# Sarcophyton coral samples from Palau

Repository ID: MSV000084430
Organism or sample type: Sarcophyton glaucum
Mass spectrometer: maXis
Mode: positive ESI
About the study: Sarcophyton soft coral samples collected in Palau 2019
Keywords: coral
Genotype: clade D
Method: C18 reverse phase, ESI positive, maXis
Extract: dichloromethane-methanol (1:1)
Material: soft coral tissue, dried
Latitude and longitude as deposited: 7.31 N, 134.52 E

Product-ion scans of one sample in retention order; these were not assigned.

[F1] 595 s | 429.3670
mz,Relative
109.0735,24
121.0733,32
137.0706,39
139.0504,36
149.0715,111
163.0889,128
165.0684,999
166.0738,105
173.1088,31
175.0893,57
177.0705,149
178.0741,29
187.0900,26
191.0862,165
192.0894,24
201.1098,48
205.1034,194
219.1186,73
233.1366,39
247.1535,42
427.3030,32
429.3674,127

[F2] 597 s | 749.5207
mz,Relative
184.0522,8
239.2207,5
313.2617,16
314.2675,6
325.2031,9
493.2745,62
494.2806,19
497.3048,149
498.3087,38
499.3102,8
581.4535,10
582.4571,5
746.5554,7
747.5463,6
749.5206,999

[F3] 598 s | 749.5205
mz,Relative
239.2213,9
309.2299,6
313.2635,20
314.2663,6
475.3214,7
493.2744,78
494.2778,21
497.3051,170
498.3088,49
499.3099,9
746.5681,5
749.5203,999

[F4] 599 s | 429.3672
mz,Relative
95.0543,32
135.0899,33
137.0685,46
139.0505,35
149.0721,154
163.0872,151
165.0683,999
166.0706,104
173.1099,45
175.0886,55
177.0694,217
187.0882,57
191.0856,198
205.1041,157
206.1077,38
219.1203,105
233.1376,65
275.1884,42
367.1778,48
427.2061,42
427.2948,70
429.3670,107

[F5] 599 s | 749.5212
mz,Relative
127.0125,6
184.0524,10
239.2219,8
243.0671,5
309.2335,5
313.2622,28
314.2665,8
475.3246,7
493.2739,76
494.2758,26
497.3055,176
498.3077,56
499.3126,10
581.4558,6
746.5613,13
747.5201,9
747.5482,9
749.5203,999

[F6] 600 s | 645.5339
mz,Relative
135.0904,53
262.2388,119
264.2546,811
265.2567,187
280.2505,335
281.2536,68
500.4789,156
501.4802,48
502.4957,999
503.4984,400
504.4998,75
518.4883,155
519.4927,46
520.5057,987
521.5103,383
522.5145,69
535.3217,152
536.3327,40
582.4590,70
627.5205,72
642.4786,345
643.4846,210

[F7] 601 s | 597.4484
mz,Relative
310.2151,8
323.1878,39
324.1865,7
325.2017,7
339.1823,23
340.1895,7
341.1990,224
342.2028,59
343.2136,26
345.2306,10
367.2259,7
473.3935,21
474.3990,14
553.4575,22
579.4367,75
580.4462,29
581.4437,13
594.4510,34
594.5380,8
595.4330,259
595.5446,9
597.4481,999

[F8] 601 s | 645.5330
mz,Relative
262.2387,121
264.2542,694
265.2560,112
280.2506,282
281.2517,67
423.1900,83
500.4801,151
501.4850,46
502.4956,999
503.4990,351
504.5035,65
518.4907,107
520.5060,917
521.5102,346
522.5148,63
535.3218,391
536.3253,98
582.4603,110
583.4655,51
627.5184,45
642.4788,614
643.4865,455

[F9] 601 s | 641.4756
mz,Relative
253.0563,21
262.2372,43
264.2541,185
280.2482,77
323.1937,23
325.2052,31
383.2107,64
385.2289,63
500.4820,72
501.4850,30
502.4954,279
503.5004,42
518.4870,71
520.5067,259
521.5102,31
579.4354,26
581.4507,159
582.4545,65
583.4607,37
638.5368,34
639.4584,248
641.4744,999

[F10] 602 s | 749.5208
mz,Relative
184.0521,78
233.0670,24
251.0745,36
313.2629,43
323.2838,32
324.2852,19
325.2024,26
474.1838,39
493.2750,68
497.3045,162
498.3088,40
579.4396,18
581.4497,54
582.4560,42
612.4985,107
613.5034,39
635.3754,20
687.4824,33
689.5135,25
746.5603,97
747.5055,287
749.5200,999

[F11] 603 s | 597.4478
mz,Relative
341.1990,37
343.2144,21
595.4327,999
597.4438,190

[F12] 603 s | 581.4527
mz,Relative
107.0560,70
119.0581,45
133.0747,40
145.0762,36
147.0928,56
159.0940,67
169.0782,38
171.0939,50
173.1105,35
197.1141,46
211.1297,59
225.1452,41
267.1958,150
284.2250,79
285.2091,59
323.1874,42
325.2029,424
326.2061,99
326.2386,39
327.2193,43
579.4349,208
581.4528,999

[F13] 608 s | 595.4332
mz,Relative
93.0363,7
125.0659,7
131.0587,6
133.0766,10
143.0619,7
145.0771,12
299.1483,7
309.2083,7
311.1866,6
325.2012,8
337.1674,10
339.1811,35
340.1895,11
341.1981,37
343.2100,12
380.3110,13
531.4315,11
592.3988,8
592.4453,6
593.4211,55
593.5212,6
595.4329,999

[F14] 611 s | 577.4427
mz,Relative
107.0557,65
119.0573,39
121.0732,37
133.0742,50
145.0768,37
147.0919,41
151.0877,21
159.0940,52
161.1087,28
173.1093,37
185.1120,24
211.1304,25
267.1975,43
285.2089,21
295.1750,80
323.1876,47
325.2028,959
326.2089,49
535.3951,25
574.4515,35
575.4089,146
577.4419,999

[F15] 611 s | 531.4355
mz,Relative
407.3050,21
511.4060,25
528.4097,41
529.4196,897
531.4351,999

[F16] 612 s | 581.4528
mz,Relative
107.0558,51
119.0571,20
121.0729,21
133.0748,28
145.0775,27
147.0918,30
159.0937,40
267.1968,53
284.2243,23
323.1881,39
325.2034,410
326.2060,98
327.2155,41
578.4420,48
579.4376,999
581.4519,695

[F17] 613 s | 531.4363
mz,Relative
95.0529,11
109.0730,10
131.0589,9
147.0914,13
149.1085,10
153.0306,12
165.0684,8
175.1266,11
250.2353,11
256.2478,12
262.2383,141
280.2513,22
377.2929,10
378.2968,9
407.3067,14
417.3190,10
429.3211,7
469.3592,16
490.4557,7
528.4113,25
529.4180,258
531.4364,999

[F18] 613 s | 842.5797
mz,Relative
104.0765,15
132.0747,13
272.1526,12
282.1312,15
300.1488,40
318.1582,23
328.1467,19
346.1550,139
347.1583,35
364.1655,42
558.3062,14
670.4313,25
671.4357,20
730.4520,31
731.4602,12
782.5577,119
783.5671,63
784.5797,19
798.5948,12
839.6085,19
840.6125,12
842.5806,999

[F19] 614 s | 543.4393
mz,Relative
109.0715,47
139.0502,48
149.0717,193
165.0683,999
166.0724,109
175.0903,61
177.0688,135
189.0699,72
189.1068,68
191.0857,159
203.0870,238
203.1239,56
205.1029,180
213.1102,45
217.1040,114
231.1208,185
259.1555,91
269.1749,64
287.1882,167
288.1901,50
541.4213,46
543.4393,50

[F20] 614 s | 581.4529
mz,Relative
107.0553,48
121.0729,18
133.0770,15
135.0911,13
145.0773,16
171.0931,16
183.0951,14
211.1288,12
225.0599,26
262.2371,43
267.1961,29
275.1825,14
323.1863,38
324.1929,13
325.2027,397
326.2053,75
327.2172,128
328.2231,18
578.4386,43
579.3484,15
579.4371,473
581.4523,999

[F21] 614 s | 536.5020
mz,Relative
94.0337,27
250.2377,73
256.2494,37
262.2385,999
263.2419,208
280.2502,188
281.2538,39
518.4908,32

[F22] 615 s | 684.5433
mz,Relative
179.0519,96
207.0473,192
225.0585,999
226.0617,141
243.0709,172
264.1100,186
267.0752,86
355.2005,97
367.2181,169
369.2350,77
401.2214,86
427.2449,168
429.2548,370
432.2466,256
558.4822,323
559.4880,97
622.5222,86
623.4654,161
625.4795,270
626.4849,132
681.5075,197
682.5034,129

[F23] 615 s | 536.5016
mz,Relative
94.0339,30
250.2378,86
256.2489,34
262.2383,999
263.2425,195
280.2504,177
281.2538,41
518.4920,25

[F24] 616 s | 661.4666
mz,Relative
161.0367,18
179.0493,29
207.0466,69
225.0583,322
226.0614,50
243.0713,12
377.1862,33
434.2439,18
435.2462,12
437.2086,25
489.3141,79
490.3221,19
546.3746,109
547.3796,53
549.3365,122
550.3430,46
601.4443,103
602.4449,43
603.4495,18
658.5034,491
659.5057,268
661.4666,999

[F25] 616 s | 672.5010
mz,Relative
150.0642,23
218.1328,64
352.2516,391
353.2557,112
416.2527,999
417.2563,243
418.2542,45
608.5007,234
609.5030,113
610.5091,26
669.5247,24
670.5098,22
672.5012,800

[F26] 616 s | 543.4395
mz,Relative
107.0560,72
149.0727,165
163.0897,76
165.0683,999
166.0720,65
175.0911,80
177.0703,130
185.1118,66
189.0710,83
189.1059,71
191.0865,159
199.0943,80
203.0868,148
205.1029,180
217.1047,116
219.1203,79
231.1219,243
259.1544,92
269.1763,68
287.1867,111
541.4207,125
543.4346,78

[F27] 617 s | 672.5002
mz,Relative
150.0649,22
218.1329,85
219.1409,17
284.1885,19
352.2520,395
353.2553,100
354.2633,38
401.2284,14
416.2527,651
417.2562,195
418.2542,44
608.5014,312
609.5029,135
610.5067,27
669.5038,30
669.5497,18
670.5096,16
672.5004,999

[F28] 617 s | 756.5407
mz,Relative
184.0528,24
256.1182,37
274.1310,28
292.1430,15
302.1265,25
320.1386,128
321.1416,18
472.2611,23
497.2988,17
498.3041,12
501.3166,16
532.2882,17
584.3905,55
585.3973,23
644.4147,73
645.4208,21
696.5214,79
697.5209,49
752.5433,37
753.5433,160
754.5482,51
756.5421,999

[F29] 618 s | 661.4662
mz,Relative
145.0770,18
179.0489,26
207.0445,26
225.0581,203
226.0614,36
243.0725,19
331.2531,21
377.1866,32
437.2080,30
489.3135,83
490.3215,21
546.3710,48
549.3368,139
550.3381,73
551.3473,26
601.4433,159
602.4584,41
603.4548,26
616.5284,20
658.5043,193
659.5029,137
661.4656,999

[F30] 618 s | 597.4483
mz,Relative
121.0740,42
131.0197,47
159.0946,50
213.1049,72
283.1540,64
309.2063,147
310.2097,62
325.2040,44
339.1852,140
341.1985,246
342.2016,47
343.2137,68
529.4196,82
569.4552,46
579.4365,364
580.4399,182
581.4412,61
594.4617,52
594.5466,50
595.3815,44
595.4362,536
597.4498,999

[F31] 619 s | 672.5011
mz,Relative
150.0629,16
177.0674,20
218.1344,42
284.1860,33
352.2518,409
353.2553,102
354.2665,38
416.2534,696
417.2567,217
418.2534,60
419.2569,19
558.3718,27
608.5012,270
609.5049,128
610.5065,16
657.4825,15
669.5280,44
670.5038,116
672.4998,999

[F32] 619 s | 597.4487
mz,Relative
145.0760,81
159.0937,67
163.0865,60
173.1132,69
185.1114,68
225.1456,62
227.1615,63
267.1967,160
281.1731,59
309.2086,172
313.1997,70
325.2018,97
337.1660,60
339.1841,501
340.1871,142
341.1960,260
343.2145,124
579.4423,126
581.4150,64
594.5428,68
595.4357,637
597.4481,999

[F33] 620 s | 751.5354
mz,Relative
84.9956,10
203.0330,8
243.0696,15
311.2426,8
313.2620,26
320.1375,15
495.2870,61
496.2885,31
497.3067,149
498.3140,39
499.3129,9
579.4372,14
580.4421,40
581.4515,61
582.4577,30
583.4675,12
644.4138,16
689.5164,8
696.5159,14
748.5631,14
749.5531,72
751.5370,999

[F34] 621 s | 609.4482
mz,Relative
133.0742,7
147.0942,5
351.1795,6
353.1998,187
354.2019,41
355.2112,14
495.2666,6
607.4683,9
609.4487,999

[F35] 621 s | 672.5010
mz,Relative
352.2513,58
416.2527,121
417.2583,36
446.2439,57
558.3746,210
559.3787,89
560.3784,23
608.5024,34
629.3712,40
669.5073,35
670.5023,999
672.5044,195

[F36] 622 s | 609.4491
mz,Relative
133.0743,6
353.1996,214
354.2039,50
355.2089,8
607.4615,6
609.4487,999

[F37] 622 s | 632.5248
mz,Relative
107.0545,279
119.0547,253
145.0773,296
147.0923,249
155.0628,214
159.0937,248
185.1110,236
197.1120,254
225.1477,395
253.1795,441
271.1926,532
281.1771,239
299.1875,282
313.2064,372
327.2191,762
328.2188,201
353.2195,609
575.4269,217
629.3685,307
629.4810,999
630.4797,827
632.5241,929

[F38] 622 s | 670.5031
mz,Relative
147.9889,37
334.1148,9
352.2490,12
416.2519,26
417.2549,8
417.2999,20
428.2345,15
446.2458,68
447.2500,17
542.4912,23
543.4879,11
558.3762,233
559.3800,62
560.3782,11
560.4995,21
582.4565,9
608.5043,14
609.4835,11
611.4617,11
667.5079,42
668.5261,33
670.5027,999

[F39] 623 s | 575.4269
mz,Relative
145.0753,9
149.0718,5
191.0084,8
267.1924,5
321.1700,10
323.1881,14
333.1560,5
351.1708,48
352.1729,9
463.2989,208
464.3027,63
465.3040,10
573.3901,7
573.4495,27
575.4268,999

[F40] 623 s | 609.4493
mz,Relative
95.0532,5
109.0725,8
133.0756,7
143.0588,6
145.0756,6
159.0938,7
197.1115,12
225.1428,7
325.2043,8
353.1994,224
354.2016,59
355.2115,13
549.4244,18
550.4330,9
606.4645,7
607.4655,27
607.5361,5
609.4491,999

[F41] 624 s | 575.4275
mz,Relative
121.0725,8
135.0906,5
149.1072,5
317.1978,6
321.1758,6
323.1880,16
351.1688,51
352.1717,7
463.2980,227
464.3013,66
465.3044,10
572.4422,6
572.5060,5
573.4480,39
575.4271,999

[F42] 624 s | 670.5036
mz,Relative
147.9907,17
239.0750,9
334.1214,12
352.2499,12
383.2104,15
416.2498,29
417.3035,43
428.2356,24
446.2462,65
447.2475,16
542.4867,23
543.4944,17
558.3752,176
559.3795,69
560.4985,20
561.5026,12
608.4995,16
609.4863,12
611.4607,19
667.5109,123
668.5126,59
670.5038,999

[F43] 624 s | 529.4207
mz,Relative
119.0550,14
135.0923,14
141.0652,14
147.0960,13
158.9430,24
179.0829,15
195.0800,13
197.0603,17
253.1272,15
273.1656,15
277.1644,24
302.2028,18
513.3632,23
527.3122,15
527.4012,74
529.4219,999

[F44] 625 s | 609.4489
mz,Relative
107.0550,19
109.0703,15
119.0579,21
121.0726,15
133.0751,24
145.0775,27
157.0758,17
159.0944,30
183.0947,14
185.1120,26
197.1106,19
201.1443,13
211.1303,15
225.1466,30
253.1787,20
325.2066,24
341.1980,21
353.1997,258
354.2007,51
355.2127,22
607.4636,68
609.4488,999

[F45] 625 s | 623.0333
mz,Relative
287.9357,45
307.1898,53
331.9462,82
351.9508,62
367.2164,127
369.2334,46
371.2103,77
393.9641,167
413.9673,141
415.9666,120
455.9812,183
475.9910,180
477.9845,321
478.9825,60
540.0036,888
541.0067,81
558.0148,357
559.0212,44
563.4450,97
564.4487,64
621.4515,81
623.0327,999

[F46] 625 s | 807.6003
mz,Relative
133.0792,7
207.1181,5
422.1965,9
527.3551,15
528.3525,6
573.5065,6
583.2558,7
587.4631,5
725.5480,6
804.5808,14
805.5954,22
807.5999,999

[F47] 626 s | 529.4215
mz,Relative
79.0201,8
119.0567,7
159.0946,7
165.0641,8
179.0797,6
185.1124,7
197.0655,7
235.1149,8
273.1676,11
275.1858,16
276.2531,52
301.2033,7
313.1127,7
319.2474,7
377.2895,11
403.3127,9
417.3320,9
527.2960,7
527.3989,26
527.4485,8
529.4203,999

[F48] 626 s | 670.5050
mz,Relative
95.0547,28
147.9885,66
221.0641,28
267.0690,30
352.2537,49
383.2188,38
411.2653,85
416.2487,39
417.3028,193
418.3056,41
451.2255,39
542.4885,49
543.4977,40
558.3738,99
560.4963,80
563.3552,94
607.4665,33
608.4786,49
609.4855,59
667.5079,999
668.5080,599
670.5005,429

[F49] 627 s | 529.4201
mz,Relative
95.0541,5
109.0714,7
123.0932,5
147.0929,6
256.2510,12
276.2554,37
277.2552,6
377.2941,8
403.3114,13
429.3333,10
490.4619,6
513.4203,8
527.4026,14
529.4194,999

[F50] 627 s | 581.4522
mz,Relative
107.0553,64
109.0727,32
121.0719,38
145.0751,36
147.0914,28
157.0783,40
173.1132,35
185.1099,30
197.1103,31
199.1278,28
267.1967,32
323.1863,115
325.2034,999
326.2064,273
327.1852,57
327.2170,98
418.2471,34
474.3086,71
530.3729,33
578.4261,214
579.4387,713
581.4523,949

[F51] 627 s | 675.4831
mz,Relative
107.0551,19
124.0143,24
163.1249,24
179.0566,23
325.2036,67
416.2515,33
417.3016,264
418.2703,51
418.3051,110
419.2680,25
451.2264,73
563.3528,158
564.3600,63
609.4836,40
610.5199,48
611.5141,23
672.4994,51
672.5984,25
673.5455,921
675.4817,999

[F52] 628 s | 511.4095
mz,Relative
79.0213,11
81.0394,12
121.0743,14
123.0896,20
135.0907,16
137.1058,18
147.0928,10
149.0708,14
165.1031,16
235.1855,28
238.1618,67
239.1678,10
254.2416,10
256.2502,44
257.2402,13
267.1956,14
281.2780,10
282.2674,14
283.2500,30
509.3773,10
509.4208,16
511.4092,999

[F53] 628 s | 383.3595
mz,Relative
81.0369,158
93.0376,101
95.0541,410
105.0397,227
107.0564,204
109.0717,364
119.0580,153
123.0903,209
133.0753,284
135.0907,411
145.0772,123
147.0926,999
148.0971,110
149.1088,195
159.0936,148
161.1093,788
163.1244,137
175.1266,236
187.1275,99
215.1613,251
243.1956,126
383.3592,514

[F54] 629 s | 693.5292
mz,Relative
317.2350,5
411.2635,44
412.2684,12
440.2755,6
693.5298,999

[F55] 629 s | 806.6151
mz,Relative
803.5825,6
806.6153,999

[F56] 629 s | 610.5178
mz,Relative
105.0400,518
107.0555,460
109.0708,286
145.0767,408
147.0934,557
157.0780,331
159.0961,327
163.0522,999
171.0939,331
177.0680,367
183.0949,286
199.1282,307
211.1288,734
253.1813,580
271.1938,311
281.1770,872
299.1868,393
325.2067,645
353.1996,486
607.4297,676
607.4679,791
608.4368,494

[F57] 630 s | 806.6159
mz,Relative
496.3224,11
806.6157,999

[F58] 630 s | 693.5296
mz,Relative
353.2207,5
411.2665,33
412.2688,8
651.4763,8
693.5295,999

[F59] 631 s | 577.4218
mz,Relative
321.1706,7
325.2044,6
575.4270,9
577.4215,999

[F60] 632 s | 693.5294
mz,Relative
332.2841,10
353.2191,6
411.2651,39
412.2712,10
651.4819,8
652.4848,6
691.4669,6
691.5200,8
693.5281,999
